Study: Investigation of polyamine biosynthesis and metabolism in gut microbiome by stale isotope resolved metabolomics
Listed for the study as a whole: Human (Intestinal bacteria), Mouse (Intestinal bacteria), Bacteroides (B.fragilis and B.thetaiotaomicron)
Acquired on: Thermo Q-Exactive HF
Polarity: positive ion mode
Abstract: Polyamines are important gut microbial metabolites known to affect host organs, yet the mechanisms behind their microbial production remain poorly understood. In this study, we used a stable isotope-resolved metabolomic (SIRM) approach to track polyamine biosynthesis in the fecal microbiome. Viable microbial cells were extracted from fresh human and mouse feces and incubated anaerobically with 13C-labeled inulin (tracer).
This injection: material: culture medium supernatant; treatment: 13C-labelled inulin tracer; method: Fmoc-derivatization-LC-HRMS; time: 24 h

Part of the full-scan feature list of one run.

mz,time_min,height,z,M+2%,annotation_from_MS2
113.0710,0.83,4.1e6,-,-,C5H9N2O+
301.1405,0.86,1.1e7,-,-,
393.0824,0.86,5.8e6,-,-,
113.0711,0.86,4.8e6,-,-,C5H9N2O+
104.0708,0.87,7.4e6,1,-,
136.0616,0.88,4.6e6,-,-,
297.9881,0.89,4.7e6,1,-,
162.0135,0.90,1.4e7,1,-,
295.9726,0.91,1.1e7,1,1,
101.0600,0.91,4.5e6,-,-,
140.0316,0.91,1.1e7,-,-,
364.9938,0.92,4.4e6,1,-,
159.9979,0.94,1.3e8,1,1,
140.0316,0.94,1.3e7,-,-,
161.0012,0.94,5.6e6,1,-,
299.0222,0.94,4.1e6,-,-,
100.0396,0.96,3.8e6,-,-,
436.0312,0.96,3.6e6,1,-,
202.1799,0.98,5.6e6,1,-,4-Hydroxy-1-(2-hydroxyethyl)-2;2;6;6-tetramethylpiperidine; C11H23NO2 [M+H]+
100.0396,0.98,4.4e6,1,-,
235.1185,1.00,6.0e7,1,-,
257.1004,1.00,9.1e6,1,-,
137.0456,1.00,1.0e7,-,-,
138.0490,1.00,3.9e6,-,-,
100.0396,1.02,3.6e6,-,-,
101.0600,1.04,5.7e6,-,-,
434.0153,1.04,2.0e7,1,2,
297.0066,1.04,1.9e7,1,-,
571.0240,1.04,1.2e7,-,-,
153.0405,1.08,3.3e6,-,-,
116.0343,1.08,1.1e7,-,-,
171.1490,1.09,1.4e7,1,-,
250.0739,1.11,8.3e6,1,5,
195.0060,1.11,8.1e6,1,5,
156.1381,1.11,6.9e6,1,-,
207.0737,1.11,5.0e6,1,-,
121.0648,1.11,3.4e6,1,-,
173.0241,1.12,5.0e7,1,4,
185.0919,1.12,2.5e7,1,1,C8H13N2O3+
133.0317,1.12,2.2e7,1,4,
